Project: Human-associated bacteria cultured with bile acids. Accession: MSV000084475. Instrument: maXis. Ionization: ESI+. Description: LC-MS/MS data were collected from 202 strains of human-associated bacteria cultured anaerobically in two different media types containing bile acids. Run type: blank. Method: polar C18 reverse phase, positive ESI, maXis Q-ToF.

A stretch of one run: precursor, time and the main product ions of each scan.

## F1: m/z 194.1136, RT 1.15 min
135.0442 (I=999) 107.0499 (I=641)
194.1126 (I=190) 136.9281 (I=122)
87.9381 (I=116) 151.0855 (I=97)
178.9825 (I=91) 162.8935 (I=84)
131.9313 (I=80) 112.0266 (I=78)
128.9108 (I=74) 150.9138 (I=74)
183.9102 (I=74) 102.9701 (I=68)
168.9993 (I=67) 175.1262 (I=67)
173.0442 (I=63) 134.8917 (I=61)
152.9513 (I=61) 141.0013 (I=48)
92.0137 (I=40)

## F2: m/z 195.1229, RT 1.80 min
135.0446 (I=999) 107.0486 (I=541)
136.0488 (I=313) 84.9585 (I=207)
151.0446 (I=199) 136.9316 (I=180)
118.9389 (I=174) 104.9571 (I=150)
172.9533 (I=142) 178.0952 (I=133)
82.9346 (I=128) 178.0185 (I=128)
117.0340 (I=114) 117.9339 (I=114)
162.9277 (I=114) 190.9606 (I=114)
140.9465 (I=112) 151.9690 (I=112)
109.0666 (I=109) 176.9382 (I=109)
134.8905 (I=106) 116.9652 (I=103)
144.9633 (I=93) 162.8960 (I=93)
103.9449 (I=73) 133.9269 (I=68)
188.9266 (I=68) 186.9316 (I=54)

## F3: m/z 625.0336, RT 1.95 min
622.0283 (I=999) 623.0319 (I=168)
540.0063 (I=118) 558.0168 (I=47)
477.9878 (I=40) 475.9961 (I=32)
393.9717 (I=23) 455.9858 (I=20)

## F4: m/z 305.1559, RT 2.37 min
305.1576 (I=999) 173.9392 (I=136)
257.1353 (I=113) 288.9998 (I=113)
281.9081 (I=110) 216.8680 (I=108)
257.0694 (I=101) 254.9112 (I=99)
263.8990 (I=99) 244.8766 (I=96)
238.9534 (I=94) 255.9361 (I=94)
187.0762 (I=92) 253.1462 (I=92)
95.0132 (I=85) 140.9181 (I=82)
251.0740 (I=82) 189.1650 (I=80)
251.0334 (I=73) 121.0995 (I=71)
200.8515 (I=52)

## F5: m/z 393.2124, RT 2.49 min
393.2090 (I=999) 310.6918 (I=125)
167.0185 (I=103) 353.0378 (I=98)
322.8498 (I=97) 361.1384 (I=97)
117.9912 (I=95) 204.9288 (I=93)
278.9399 (I=92) 300.8416 (I=92)
334.9713 (I=88) 188.9198 (I=87)
188.0226 (I=85) 199.0211 (I=80)
306.9879 (I=80) 363.8762 (I=80)
115.0862 (I=75) 154.9546 (I=75)
236.8268 (I=75) 327.1245 (I=73)
214.9164 (I=71) 306.0625 (I=71)
331.0033 (I=71) 366.2013 (I=71)
252.8841 (I=70) 185.0983 (I=68)
346.3914 (I=68) 229.0188 (I=66)

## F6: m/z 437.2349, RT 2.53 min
437.2350 (I=999) 208.0309 (I=161)
181.0696 (I=125) 99.0564 (I=120)
299.9041 (I=120) 346.8935 (I=118)
189.9785 (I=115) 347.2888 (I=113)
232.0356 (I=110) 302.8851 (I=110)
295.2177 (I=108) 207.0284 (I=106)
132.9695 (I=103) 357.0103 (I=103)
127.0719 (I=101) 192.0269 (I=101)
86.0962 (I=98) 321.9031 (I=94)
172.0076 (I=89) 343.8081 (I=89)
84.0818 (I=86) 163.0245 (I=86)
223.8013 (I=86) 261.0727 (I=86)
386.8947 (I=86) 126.0043 (I=84)
380.9878 (I=84) 90.9792 (I=82)

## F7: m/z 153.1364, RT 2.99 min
153.1382 (I=999) 107.0153 (I=118)
146.9670 (I=109) 106.9960 (I=107)
133.0111 (I=97) 89.0574 (I=88)
111.0929 (I=86) 140.9491 (I=84)
133.9415 (I=82) 96.0803 (I=78)
125.1074 (I=76) 129.9633 (I=76)
90.9487 (I=48) 75.0256 (I=42)

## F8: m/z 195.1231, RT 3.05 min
135.0435 (I=999) 107.0499 (I=876)
136.0521 (I=158) 180.9109 (I=138)
109.9108 (I=128) 181.0692 (I=128)
139.0120 (I=123) 188.9226 (I=123)
99.0941 (I=116) 99.0195 (I=111)
178.9278 (I=111) 175.0106 (I=106)
149.9613 (I=91) 106.0661 (I=89)
134.0797 (I=81) 115.9521 (I=76)
90.9038 (I=74) 128.9518 (I=72)
174.0513 (I=54) 115.0068 (I=49)

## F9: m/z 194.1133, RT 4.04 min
135.0435 (I=999) 107.0489 (I=831)
188.9275 (I=104) 108.0535 (I=93)
107.9291 (I=76) 83.0743 (I=73)
86.0038 (I=65) 116.9908 (I=61)
167.0480 (I=61) 96.0512 (I=58)
155.9958 (I=57) 136.9818 (I=54)
168.9780 (I=54) 135.0687 (I=52)
81.0681 (I=50) 102.9492 (I=48)
90.9047 (I=45) 123.0064 (I=43)
135.9073 (I=43) 142.9977 (I=43)
136.9352 (I=41) 154.9339 (I=41)
172.9517 (I=41) 82.9338 (I=40)
170.9140 (I=38) 150.9368 (I=37)
169.0101 (I=37) 140.9515 (I=35)

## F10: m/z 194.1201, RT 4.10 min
135.0435 (I=999) 107.0490 (I=686)
80.9939 (I=101) 131.9166 (I=101)
79.0527 (I=89) 151.1006 (I=87)
157.0210 (I=87) 108.0542 (I=86)
170.9140 (I=86) 178.9167 (I=86)
150.9172 (I=84) 125.9822 (I=72)
154.9435 (I=72) 109.9616 (I=71)
168.9240 (I=71) 155.0904 (I=69)
147.9575 (I=66) 111.9347 (I=61)
136.9282 (I=55) 137.0522 (I=50)

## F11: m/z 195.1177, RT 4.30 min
107.0488 (I=999) 135.0429 (I=997)
136.0461 (I=163) 136.9650 (I=136)
155.0058 (I=134) 139.0560 (I=119)
109.1029 (I=111) 149.1061 (I=102)
120.9184 (I=98) 150.9652 (I=92)
106.0744 (I=88) 150.0538 (I=88)
195.1204 (I=86) 188.9240 (I=84)
84.9579 (I=82) 177.0745 (I=82)
90.0176 (I=77) 134.0715 (I=69)
96.0219 (I=67) 171.0357 (I=67)
174.9730 (I=67) 153.9516 (I=65)
193.1059 (I=61) 146.9732 (I=59)
92.9029 (I=50)

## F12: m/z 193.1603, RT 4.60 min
135.0436 (I=999) 107.0479 (I=741)
90.9029 (I=148) 107.9284 (I=134)
101.0063 (I=114) 159.0236 (I=106)
133.0737 (I=90) 188.9214 (I=83)
100.9925 (I=81) 116.9307 (I=80)
136.9287 (I=78) 140.9519 (I=77)
105.0673 (I=70) 164.0666 (I=65)
149.1058 (I=64) 88.9081 (I=62)
150.9378 (I=62) 145.0605 (I=60)
159.9701 (I=57) 133.9298 (I=55)
170.9073 (I=54) 133.0153 (I=47)
178.9761 (I=46) 82.0159 (I=44)

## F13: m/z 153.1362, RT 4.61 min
153.1379 (I=999) 96.0817 (I=131)
141.0265 (I=112) 113.9941 (I=89)
113.9645 (I=80) 82.0544 (I=77)
131.0005 (I=66) 110.0971 (I=57)

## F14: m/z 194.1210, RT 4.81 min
107.0485 (I=999) 135.0449 (I=823)
90.9020 (I=204) 182.9126 (I=111)
134.9668 (I=108) 83.0866 (I=106)
108.0590 (I=94) 151.9782 (I=89)
136.9314 (I=85) 145.1064 (I=82)
146.9792 (I=82) 137.0833 (I=78)
188.0085 (I=78) 136.0437 (I=71)
76.9304 (I=70) 99.9457 (I=70)
134.8967 (I=70) 149.9304 (I=70)
140.9411 (I=66) 188.9238 (I=66)
172.9481 (I=64) 183.9122 (I=63)
146.9482 (I=61) 82.9342 (I=57)
91.0476 (I=57) 92.9033 (I=56)
129.9574 (I=52) 148.8987 (I=50)

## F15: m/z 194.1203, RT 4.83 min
135.0442 (I=999) 107.0487 (I=274)
136.0474 (I=138) 150.9355 (I=130)
188.9233 (I=105) 176.0677 (I=103)
126.0694 (I=99) 154.9394 (I=93)
116.9273 (I=89) 185.9343 (I=89)
152.9008 (I=84) 136.9277 (I=82)
140.9509 (I=76) 148.0863 (I=72)
194.1197 (I=64) 168.9168 (I=60)
107.9628 (I=56) 162.8953 (I=54)
167.9154 (I=45) 186.9916 (I=45)
84.9595 (I=41) 189.9465 (I=41)

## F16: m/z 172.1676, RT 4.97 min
90.9042 (I=999) 92.9012 (I=232)
96.9352 (I=193) 130.9677 (I=173)
122.0240 (I=162) 109.0411 (I=150)
90.9762 (I=118) 86.9750 (I=114)
107.9520 (I=107) 117.9986 (I=107)
132.9816 (I=105) 84.9384 (I=102)
84.9626 (I=102) 116.9957 (I=100)
131.9259 (I=100) 104.0093 (I=98)
130.9992 (I=96) 160.0281 (I=93)
133.9250 (I=80) 168.9502 (I=80)
88.0132 (I=77) 132.9287 (I=77)
133.0145 (I=75) 172.1647 (I=75)
91.0546 (I=71) 150.0131 (I=71)
91.9034 (I=68) 110.9143 (I=68)

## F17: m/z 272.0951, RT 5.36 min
270.3141 (I=999) 186.2227 (I=407)
187.2244 (I=200) 84.9592 (I=126)
102.1332 (I=107) 175.9207 (I=98)
220.1307 (I=95) 190.9110 (I=89)
204.9576 (I=89) 176.9460 (I=87)
193.9335 (I=86) 160.9481 (I=83)
153.8889 (I=77) 206.8888 (I=77)
140.9180 (I=74) 218.8649 (I=74)
107.9713 (I=69) 101.9519 (I=67)
189.9868 (I=64) 133.0130 (I=63)
143.0653 (I=63) 231.0310 (I=63)
174.9011 (I=60) 187.8664 (I=60)
182.8652 (I=57) 211.0487 (I=55)
199.0983 (I=51) 160.9172 (I=45)

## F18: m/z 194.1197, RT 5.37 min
135.0445 (I=999) 107.0483 (I=315)
194.1166 (I=167) 131.9190 (I=72)
118.8802 (I=66) 79.0535 (I=61)
152.9086 (I=61) 189.9394 (I=59)
110.0098 (I=54) 180.9321 (I=53)
152.9444 (I=50) 91.0529 (I=49)
104.9485 (I=48) 107.9795 (I=46)
134.9390 (I=45) 137.9593 (I=44)
140.9528 (I=44) 117.9300 (I=43)
170.9743 (I=41) 123.9650 (I=36)
189.0434 (I=35) 159.0706 (I=33)
188.9234 (I=33) 168.9447 (I=29)
188.8560 (I=25)

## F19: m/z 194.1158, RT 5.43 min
135.0444 (I=999) 107.0489 (I=323)
109.0570 (I=182) 136.9276 (I=139)
85.0317 (I=123) 94.8994 (I=122)
134.8996 (I=114) 82.9369 (I=100)
150.9317 (I=89) 178.9157 (I=82)
108.0488 (I=80) 128.9614 (I=79)
148.9635 (I=79) 98.9749 (I=75)
123.0786 (I=70) 169.0763 (I=63)
131.9241 (I=59) 136.0451 (I=59)
149.9449 (I=54) 141.9636 (I=52)
190.9430 (I=46)

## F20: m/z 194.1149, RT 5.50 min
107.0494 (I=999) 135.0441 (I=859)
136.0478 (I=152) 92.9019 (I=142)
118.9232 (I=101) 173.0114 (I=97)
194.1122 (I=97) 101.0612 (I=95)
137.0455 (I=95) 168.9465 (I=95)
108.0523 (I=88) 78.9257 (I=84)
113.9400 (I=82) 121.0288 (I=78)
188.9286 (I=78) 141.9722 (I=76)
95.0839 (I=74) 131.9173 (I=74)
105.0709 (I=68) 166.9003 (I=66)
172.9346 (I=64) 168.9229 (I=49)

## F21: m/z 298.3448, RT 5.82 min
298.3446 (I=999) 186.2209 (I=753)
187.2229 (I=121) 247.9268 (I=102)
84.9573 (I=99) 204.9356 (I=87)
98.9772 (I=77) 184.2064 (I=74)
256.9259 (I=70) 194.8870 (I=68)
230.0708 (I=67) 265.1383 (I=67)
214.2492 (I=63) 201.9989 (I=60)
148.0404 (I=58) 209.0555 (I=58)
199.9304 (I=54) 88.0766 (I=52)
115.9571 (I=52) 181.0824 (I=51)
218.9203 (I=51) 282.1333 (I=51)
132.0267 (I=50) 197.8617 (I=50)
119.9620 (I=48) 204.9004 (I=48)
250.8549 (I=48) 136.9619 (I=44)

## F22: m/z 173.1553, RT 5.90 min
90.9027 (I=999) 131.9302 (I=348)
92.9019 (I=284) 88.9098 (I=175)
133.9294 (I=142) 151.9429 (I=142)
149.9404 (I=138) 136.9202 (I=109)
81.0436 (I=93) 116.9765 (I=93)
84.9592 (I=76) 150.9398 (I=64)
88.0153 (I=51) 100.9534 (I=51)
87.0625 (I=47)

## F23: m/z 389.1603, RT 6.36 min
247.0456 (I=999) 229.0354 (I=555)
323.0768 (I=328) 287.0567 (I=317)
211.0250 (I=280) 91.0540 (I=192)
248.0495 (I=172) 305.0659 (I=168)
230.0373 (I=149) 306.0663 (I=110)
288.0508 (I=101) 325.0820 (I=100)
249.0429 (I=95) 307.0545 (I=93)
269.0411 (I=86) 332.9391 (I=70)
153.0064 (I=67) 306.8267 (I=67)
156.9985 (I=61) 213.0207 (I=58)
167.0899 (I=57) 178.9939 (I=57)
234.0972 (I=56) 253.0689 (I=54)
271.0419 (I=50) 331.1059 (I=50)
240.0200 (I=49) 231.0349 (I=48)

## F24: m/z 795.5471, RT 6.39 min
795.5527 (I=999) 115.9616 (I=168)
164.9187 (I=139) 623.1418 (I=118)
655.3792 (I=118) 701.9340 (I=116)
694.9634 (I=107) 323.9967 (I=105)
536.9893 (I=105) 319.2661 (I=100)
236.1289 (I=96) 543.0192 (I=93)
589.4598 (I=93) 360.9190 (I=89)
664.9926 (I=89) 298.0861 (I=86)
541.7047 (I=86) 316.9417 (I=84)
554.1852 (I=84) 727.0302 (I=84)
264.2730 (I=82) 656.9197 (I=80)
756.8763 (I=77) 716.9877 (I=73)
463.2404 (I=71) 390.8643 (I=68)
564.0483 (I=68) 636.5775 (I=68)

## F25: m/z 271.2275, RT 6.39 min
186.2211 (I=999) 187.2236 (I=177)
80.9484 (I=171) 146.9655 (I=171)
97.0602 (I=144) 111.0796 (I=138)
102.1296 (I=135) 106.0855 (I=117)
144.9969 (I=117) 217.0551 (I=111)
224.1304 (I=111) 115.9635 (I=108)
220.8803 (I=108) 149.0957 (I=102)
145.1040 (I=90) 133.0991 (I=87)
172.9138 (I=87) 268.0468 (I=87)
213.0273 (I=78)

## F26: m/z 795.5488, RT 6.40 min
795.5410 (I=999) 402.2115 (I=94)
420.3011 (I=85) 249.2149 (I=83)
722.8868 (I=80) 171.1009 (I=78)
237.0008 (I=78) 584.9827 (I=76)
465.7219 (I=72) 171.9999 (I=70)
235.0819 (I=70) 256.9355 (I=70)
314.2032 (I=68) 340.1799 (I=68)
442.4779 (I=67) 449.2042 (I=67)
217.0045 (I=65) 726.5634 (I=63)
168.9648 (I=62) 603.3805 (I=62)
284.9793 (I=60) 791.3254 (I=59)
257.0144 (I=57) 328.2326 (I=57)
447.1135 (I=57) 590.1384 (I=57)
793.5546 (I=57) 236.8564 (I=55)

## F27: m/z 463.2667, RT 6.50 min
463.2668 (I=999) 225.0419 (I=262)
403.2235 (I=171) 184.0753 (I=148)
281.0632 (I=133) 319.2258 (I=130)
128.9514 (I=127) 323.2392 (I=122)
358.3920 (I=115) 295.9429 (I=107)
298.0628 (I=97) 414.7152 (I=94)
223.0581 (I=92) 144.0066 (I=87)
208.9140 (I=87) 261.9441 (I=87)
360.2256 (I=87) 157.0479 (I=74)
299.0595 (I=74) 359.2206 (I=74)
447.3036 (I=71) 149.0614 (I=64)
439.8366 (I=61) 302.7966 (I=59)
461.2111 (I=54) 167.0106 (I=51)
351.1404 (I=51)

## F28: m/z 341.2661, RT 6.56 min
341.2650 (I=999) 83.0851 (I=126)
97.1021 (I=104) 273.3419 (I=93)
283.2645 (I=80) 85.0631 (I=70)
277.9124 (I=70) 302.2114 (I=68)
165.0877 (I=63) 140.8979 (I=59)
97.0658 (I=58) 184.8892 (I=58)
264.2688 (I=56) 111.0783 (I=53)
339.2558 (I=51) 275.1781 (I=49)
274.8406 (I=48) 125.1290 (I=46)
207.8804 (I=42)

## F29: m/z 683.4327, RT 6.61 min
683.4336 (I=999) 264.2654 (I=109)
351.1139 (I=77) 596.9117 (I=68)
188.9948 (I=67) 642.9941 (I=64)
184.8891 (I=63) 187.1304 (I=63)
211.0479 (I=63) 209.0580 (I=59)
495.9202 (I=58) 271.0355 (I=55)
132.9887 (I=54) 618.6201 (I=52)
226.9825 (I=51) 585.3714 (I=51)
681.0390 (I=50) 81.0701 (I=47)
490.2191 (I=47) 557.8124 (I=47)
326.2044 (I=46) 481.1678 (I=46)
573.9962 (I=46) 343.1902 (I=45)
532.0991 (I=45) 140.9648 (I=44)
345.2346 (I=44) 356.2601 (I=44)

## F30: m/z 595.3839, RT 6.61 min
595.3813 (I=999) 185.0815 (I=152)
89.0562 (I=80) 429.2176 (I=77)
83.0578 (I=74) 215.0825 (I=74)
343.1264 (I=73) 440.1931 (I=73)
139.0746 (I=68) 186.0855 (I=64)
203.0912 (I=64) 180.1123 (I=63)
80.9470 (I=60) 149.0454 (I=58)
300.1330 (I=57) 413.7231 (I=56)
506.3675 (I=56) 117.9568 (I=54)
120.0889 (I=54) 163.0127 (I=53)
234.9660 (I=53) 533.2827 (I=53)
199.0960 (I=51) 587.4179 (I=51)
426.1118 (I=48) 509.2791 (I=48)
446.1774 (I=46) 201.0602 (I=43)

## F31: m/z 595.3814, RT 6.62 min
595.3836 (I=999) 495.1030 (I=39)
200.1000 (I=37) 483.2238 (I=37)
346.7899 (I=35) 489.3823 (I=35)
117.9592 (I=34) 402.9984 (I=34)
343.7912 (I=33) 469.2559 (I=33)
299.9113 (I=31) 459.0692 (I=31)
189.0478 (I=30) 200.9498 (I=30)
530.3196 (I=30) 151.1458 (I=29)
509.2726 (I=28) 267.1128 (I=27)
185.1293 (I=27) 340.3454 (I=27)
431.7117 (I=27) 534.7689 (I=26)
179.0691 (I=25) 201.1238 (I=25)
338.7963 (I=25) 344.9809 (I=24)
510.2691 (I=23) 140.0685 (I=23)

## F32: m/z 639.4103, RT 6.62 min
639.4054 (I=999) 637.1015 (I=105)
192.1378 (I=72) 612.2083 (I=71)
255.9654 (I=68) 423.0170 (I=62)
637.3113 (I=61) 240.0839 (I=58)
317.0337 (I=58) 359.1369 (I=57)
422.7249 (I=57) 479.9320 (I=56)
149.0196 (I=54) 165.0135 (I=54)
413.2098 (I=54) 636.4583 (I=54)
279.8831 (I=53) 345.7744 (I=53)
341.2821 (I=52) 244.0629 (I=49)
459.1937 (I=48) 553.3022 (I=48)
299.1092 (I=45) 133.0087 (I=44)
620.6194 (I=44) 637.4392 (I=44)
582.0348 (I=39) 601.0475 (I=38)

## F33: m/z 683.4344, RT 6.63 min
683.4349 (I=999) 465.0692 (I=151)
181.0137 (I=137) 304.0909 (I=130)
600.0385 (I=127) 323.2559 (I=120)
442.1060 (I=118) 85.1016 (I=113)
621.3978 (I=113) 391.3141 (I=108)
681.5710 (I=108) 118.9651 (I=106)
155.1086 (I=106) 185.8919 (I=106)
675.0310 (I=101) 681.2378 (I=101)
148.0886 (I=99) 427.3165 (I=92)
272.8539 (I=90) 385.1796 (I=87)
124.1236 (I=82) 412.0592 (I=78)
537.6351 (I=78) 193.0619 (I=75)
163.0121 (I=73) 355.2701 (I=71)
325.1772 (I=61) 344.7958 (I=59)

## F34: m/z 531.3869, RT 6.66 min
531.3858 (I=999) 529.3767 (I=116)
182.8926 (I=92) 90.9783 (I=88)
299.0593 (I=88) 327.1598 (I=86)
177.1078 (I=85) 346.1894 (I=85)
436.1303 (I=80) 284.2731 (I=78)
210.0918 (I=73) 397.2384 (I=73)
184.8858 (I=69) 386.1608 (I=67)
492.2582 (I=66) 80.9466 (I=62)
162.9032 (I=60) 434.7937 (I=60)
463.3058 (I=59) 193.1193 (I=57)
324.8008 (I=57) 416.1422 (I=55)
471.3322 (I=55) 135.9228 (I=52)
231.9443 (I=52) 268.0367 (I=52)
529.4252 (I=52) 311.7827 (I=50)

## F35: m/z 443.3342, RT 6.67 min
443.3340 (I=999) 441.3135 (I=125)
350.1933 (I=48) 384.9546 (I=47)
90.9767 (I=43) 158.9599 (I=43)
140.0657 (I=40) 269.0819 (I=40)
282.2803 (I=36) 99.0792 (I=32)
177.0047 (I=32) 277.0852 (I=32)
136.9197 (I=31) 295.2391 (I=31)
380.2063 (I=31) 403.1294 (I=30)
226.8284 (I=29) 359.2912 (I=25)
117.0938 (I=25) 183.1024 (I=24)
266.1011 (I=19)

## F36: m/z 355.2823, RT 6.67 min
355.2813 (I=999) 133.0665 (I=188)
77.0051 (I=155) 90.9786 (I=112)
313.2117 (I=103) 97.1047 (I=102)
147.0825 (I=98) 85.1002 (I=85)
105.0335 (I=83) 103.0200 (I=79)
149.0674 (I=67) 120.0534 (I=64)
96.9929 (I=63) 119.0551 (I=62)
177.0025 (I=61) 218.9655 (I=59)
143.0958 (I=57) 140.0011 (I=53)
78.9846 (I=52) 291.2326 (I=52)
353.2466 (I=49) 95.0156 (I=47)
95.0876 (I=47) 158.9636 (I=47)
273.8798 (I=47) 241.2022 (I=46)
293.1272 (I=46) 97.0432 (I=45)

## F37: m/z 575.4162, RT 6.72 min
575.4147 (I=999) 109.0994 (I=23)
357.1565 (I=21) 121.0640 (I=20)
80.9502 (I=19) 306.0219 (I=19)
253.8764 (I=18) 336.9349 (I=18)
366.8406 (I=17) 405.9980 (I=17)
571.4755 (I=16) 573.4420 (I=16)
326.1445 (I=15) 407.1542 (I=15)
560.3127 (I=15) 344.0597 (I=14)
229.0647 (I=14) 378.3351 (I=14)
555.2742 (I=14) 573.0424 (I=14)
536.9355 (I=14) 434.0249 (I=13)
302.8124 (I=13) 546.2603 (I=12)
247.2375 (I=12) 289.1599 (I=12)
335.2742 (I=12) 517.1434 (I=12)

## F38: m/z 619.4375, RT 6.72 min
540.0057 (I=999) 619.4391 (I=433)
558.0174 (I=378) 477.9930 (I=299)
393.9716 (I=247) 475.9907 (I=206)
455.9868 (I=168) 415.9717 (I=153)
541.0057 (I=108) 413.9797 (I=106)
351.9618 (I=90) 331.9532 (I=87)
274.9291 (I=81) 289.9410 (I=76)
395.9653 (I=58) 291.9411 (I=49)
560.0152 (I=47) 287.9442 (I=47)
333.9446 (I=43) 349.9601 (I=40)
371.9630 (I=40) 431.9960 (I=37)
435.9825 (I=37) 478.9793 (I=36)
391.9707 (I=35) 245.9339 (I=34)
457.9958 (I=34) 185.8836 (I=34)

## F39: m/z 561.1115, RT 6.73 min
561.1146 (I=999) 418.2509 (I=232)
184.8869 (I=219) 125.0231 (I=192)
343.2164 (I=179) 168.0533 (I=144)
385.7354 (I=128) 279.1425 (I=123)
295.0818 (I=123) 326.9862 (I=118)
294.7933 (I=115) 417.8670 (I=115)
199.0648 (I=112) 226.9501 (I=112)
426.2161 (I=107) 80.9488 (I=102)
416.2610 (I=102) 112.0509 (I=99)
330.7910 (I=99) 559.2532 (I=99)
460.9510 (I=96) 511.1458 (I=96)
559.4783 (I=96) 345.2359 (I=94)
266.9034 (I=91) 321.2448 (I=91)
559.3440 (I=88) 559.5148 (I=88)

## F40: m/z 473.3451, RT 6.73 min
473.3468 (I=999) 219.9385 (I=94)
299.2786 (I=79) 200.0325 (I=74)
170.9236 (I=72) 107.9664 (I=70)
179.9237 (I=66) 227.1977 (I=66)
176.1062 (I=58) 101.0603 (I=56)
238.1638 (I=54) 269.9105 (I=51)
329.2087 (I=51) 365.2438 (I=51)
95.0831 (I=50) 100.0368 (I=48)
415.1122 (I=47) 152.9282 (I=46)
125.0602 (I=43) 248.9085 (I=43)
162.9069 (I=38) 274.0252 (I=38)
471.3269 (I=38) 82.9407 (I=35)
367.7977 (I=35) 285.1751 (I=32)
429.3386 (I=30)

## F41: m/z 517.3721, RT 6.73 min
517.3711 (I=999) 225.0437 (I=112)
223.0601 (I=89) 226.0486 (I=75)
249.0150 (I=66) 265.0408 (I=61)
155.0683 (I=55) 205.9907 (I=55)
515.3857 (I=52) 444.8651 (I=48)
230.1230 (I=47) 256.2576 (I=47)
300.0534 (I=47) 515.3218 (I=46)
145.9868 (I=44) 338.9421 (I=44)
277.2039 (I=43) 283.2586 (I=42)
286.1119 (I=41) 324.9758 (I=41)
284.2554 (I=40) 258.8871 (I=38)
284.8184 (I=38) 461.3211 (I=36)
269.1342 (I=35) 359.0296 (I=32)
251.0276 (I=31) 282.0341 (I=31)

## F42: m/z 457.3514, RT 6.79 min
457.3495 (I=999) 184.8896 (I=158)
385.1989 (I=148) 120.0065 (I=138)
251.0459 (I=138) 136.0277 (I=136)
160.9742 (I=126) 179.1141 (I=126)
413.2082 (I=126) 279.1942 (I=101)
415.2850 (I=101) 211.0110 (I=99)
124.0844 (I=91) 342.1966 (I=91)
121.1022 (I=89) 329.1602 (I=89)
448.2859 (I=89) 307.1832 (I=84)
212.9852 (I=79) 318.2086 (I=79)
375.7320 (I=74) 388.4321 (I=72)
230.9194 (I=67) 301.0496 (I=67)
455.3344 (I=64) 346.7885 (I=62)
388.2520 (I=54)

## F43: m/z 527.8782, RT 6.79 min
283.2620 (I=999) 284.2626 (I=316)
251.1401 (I=166) 221.1560 (I=118)
97.0009 (I=99) 251.0896 (I=92)
326.3108 (I=88) 371.1064 (I=82)
342.1899 (I=80) 228.1935 (I=79)
297.0094 (I=79) 313.1793 (I=79)
457.3306 (I=75) 485.1974 (I=75)
113.0304 (I=73) 249.1142 (I=73)
415.2317 (I=73) 200.9498 (I=69)
207.0556 (I=69) 233.0027 (I=69)
243.2527 (I=67) 253.8820 (I=67)
268.9865 (I=67) 239.2289 (I=64)
322.7949 (I=64) 422.2377 (I=64)
219.1376 (I=62) 359.0683 (I=62)

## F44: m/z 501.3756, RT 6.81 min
501.3780 (I=999) 158.9588 (I=140)
381.0485 (I=120) 305.1660 (I=96)
387.1810 (I=94) 485.3550 (I=92)
90.9754 (I=88) 217.0803 (I=85)
253.1537 (I=81) 245.9995 (I=79)
252.8912 (I=79) 226.9509 (I=77)
137.0589 (I=76) 184.8891 (I=72)
82.9457 (I=68) 257.2674 (I=68)
473.1431 (I=68) 499.5030 (I=68)
271.1087 (I=61) 300.0639 (I=61)
255.2299 (I=55) 296.9912 (I=55)
312.8082 (I=53) 419.3062 (I=53)
343.2304 (I=42)

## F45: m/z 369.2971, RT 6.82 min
369.2979 (I=999) 285.0128 (I=526)
267.0003 (I=324) 268.9813 (I=321)
299.0622 (I=289) 184.8882 (I=251)
197.0580 (I=249) 167.0549 (I=180)
281.0456 (I=150) 303.0237 (I=123)
159.0040 (I=121) 355.0717 (I=113)
152.1392 (I=101) 280.1449 (I=101)
195.0699 (I=99) 132.9457 (I=97)
184.9853 (I=97) 257.1028 (I=97)
300.0619 (I=93) 198.0638 (I=91)
229.0010 (I=91) 367.2768 (I=89)
214.1594 (I=87) 179.1014 (I=83)
287.0086 (I=83) 107.0845 (I=81)
288.6918 (I=81) 323.2291 (I=79)

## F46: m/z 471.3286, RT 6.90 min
471.3318 (I=999) 240.2282 (I=250)
310.2049 (I=203) 261.1467 (I=137)
80.9492 (I=135) 252.1323 (I=132)
179.1427 (I=129) 209.0803 (I=123)
220.8548 (I=123) 213.0581 (I=118)
252.0767 (I=112) 345.7493 (I=112)
155.9934 (I=110) 158.0312 (I=110)
188.9921 (I=107) 191.9485 (I=102)
131.0066 (I=99) 325.1644 (I=99)
357.7717 (I=99) 212.1231 (I=93)
212.1673 (I=93) 469.3087 (I=93)
231.1191 (I=88) 177.1283 (I=85)
242.9284 (I=85) 333.2778 (I=82)
452.3663 (I=82) 332.2774 (I=80)

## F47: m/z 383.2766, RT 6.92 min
383.2755 (I=999) 223.0973 (I=155)
81.0300 (I=131) 134.0253 (I=124)
149.9426 (I=122) 152.9264 (I=122)
199.0573 (I=122) 149.1305 (I=110)
109.0973 (I=107) 191.9632 (I=102)
380.3221 (I=100) 168.9424 (I=98)
195.9508 (I=98) 253.1578 (I=98)
123.0427 (I=93) 209.0790 (I=93)
305.0730 (I=93) 367.1724 (I=93)
381.2875 (I=93) 80.9454 (I=91)
180.0385 (I=91) 209.8717 (I=91)
362.2369 (I=91) 128.9637 (I=88)
140.0141 (I=88) 202.0369 (I=86)
213.1137 (I=86) 210.0828 (I=83)

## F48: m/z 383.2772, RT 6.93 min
383.2741 (I=999) 189.0204 (I=76)
184.8891 (I=69) 206.9715 (I=62)
142.9424 (I=59) 218.9909 (I=59)
127.0915 (I=52) 200.0146 (I=52)
160.0403 (I=51) 367.2630 (I=50)
145.0662 (I=47) 198.9528 (I=47)
169.0502 (I=46) 381.3186 (I=43)
184.9884 (I=42) 299.2715 (I=42)
381.1516 (I=42) 200.9091 (I=41)
248.9843 (I=40) 197.0825 (I=39)
363.2326 (I=39) 95.0837 (I=37)
217.0519 (I=37) 253.1171 (I=37)
123.0826 (I=36) 245.1044 (I=36)
223.1360 (I=35) 109.1001 (I=34)

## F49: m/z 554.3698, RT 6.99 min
554.3736 (I=999) 311.2926 (I=429)
283.2658 (I=393) 551.6330 (I=281)
552.6359 (I=215) 552.3472 (I=166)
216.9206 (I=159) 292.2315 (I=152)
234.8792 (I=116) 312.2914 (I=110)
353.2777 (I=108) 278.1455 (I=102)
169.1391 (I=98) 274.0823 (I=98)
311.1058 (I=92) 80.9474 (I=90)
438.1290 (I=88) 352.7972 (I=86)
369.1418 (I=84) 282.0497 (I=82)
445.3238 (I=82) 510.8367 (I=82)
103.0311 (I=80) 274.2746 (I=80)
537.2282 (I=80) 90.9776 (I=78)
295.8836 (I=78) 347.8808 (I=78)

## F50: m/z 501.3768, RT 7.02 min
501.3758 (I=999) 240.2314 (I=109)
184.8914 (I=102) 90.9749 (I=90)
159.9730 (I=49) 499.3530 (I=49)
158.9627 (I=47) 80.9490 (I=43)
320.8574 (I=42) 461.3142 (I=41)
285.9516 (I=38) 437.1882 (I=38)
163.9063 (I=37) 246.0760 (I=37)
436.4036 (I=37) 253.0985 (I=35)
247.8440 (I=34) 132.9701 (I=31)
373.3113 (I=31) 499.2996 (I=31)
176.0691 (I=30) 389.1206 (I=30)
82.9429 (I=28) 87.9780 (I=28)
111.0407 (I=28) 128.9532 (I=28)
161.0191 (I=27) 434.9311 (I=27)
